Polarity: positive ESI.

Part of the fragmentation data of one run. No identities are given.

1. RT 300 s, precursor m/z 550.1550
112.051 100
192.028 12
227.066 16
250.123 35
258.203 14
297.052 14
305.999 13
382.018 12
427.258 13
439.062 14
451.472 13
459.946 12
522.058 12
524.015 14

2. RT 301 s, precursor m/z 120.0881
79.928 9
80.913 5
91.053 12
103.054 78
106.064 10
108.069 5
111.985 19
116.062 9
118.087 100

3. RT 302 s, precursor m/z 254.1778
98.059 24
105.076 12
107.074 11
125.071 23
144.066 9
146.059 12
184.948 8
192.065 19
193.085 33
194.129 14
195.113 100
195.146 11
196.117 14
229.951 9

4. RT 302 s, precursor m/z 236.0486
86.071 13
106.993 19
136.950 13
146.061 22
147.068 15
148.074 13
163.123 17
165.102 21
175.018 27
176.984 36
179.067 19
192.050 18
192.062 100
192.079 19

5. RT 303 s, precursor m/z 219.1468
89.038 41
90.967 28
102.945 36
114.946 28
118.944 56
122.058 25
136.953 79
143.041 26
148.986 45
148.994 38
153.952 38
159.969 46
162.968 36
176.988 100

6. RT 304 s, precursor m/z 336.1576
84.046 12
125.020 14
223.044 9
233.075 100
234.076 13
234.095 10
235.070 10
291.182 9
292.149 68
293.154 19
295.068 9
298.103 10
318.895 10
336.153 9

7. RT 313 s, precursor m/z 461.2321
144.079 16
162.076 17
186.115 16
187.123 91
213.135 100
214.140 22
252.068 41
252.080 44
271.151 18
317.143 19
317.165 21
317.170 22
333.121 21
417.214 66

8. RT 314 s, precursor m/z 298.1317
108.045 4
149.047 17
166.073 100
166.102 5
167.055 9
167.078 13

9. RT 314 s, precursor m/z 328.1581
103.054 8
120.081 22
120.089 11
130.066 8
132.083 10
166.085 15
178.086 23
246.113 8
264.123 48
264.145 10
292.118 58
292.137 10
293.119 10
310.128 100

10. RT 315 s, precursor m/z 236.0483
125.003 86
146.062 100
146.096 37
149.991 35
153.074 33
158.061 31
174.053 34
174.075 45
175.018 53
176.984 39
177.020 34
192.079 32
193.026 43
196.080 32

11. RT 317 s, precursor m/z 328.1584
103.055 11
120.082 15
120.092 7
132.081 13
162.089 8
166.087 23
178.086 7
246.125 8
264.124 65
282.135 9
292.119 88
310.130 100
310.155 15
311.126 13

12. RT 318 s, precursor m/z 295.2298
97.075 13
135.037 15
137.072 28
139.087 13
152.057 100
153.040 20
182.128 11
207.133 10
210.119 10
224.139 29
236.176 21
236.188 14
236.191 11
278.185 34
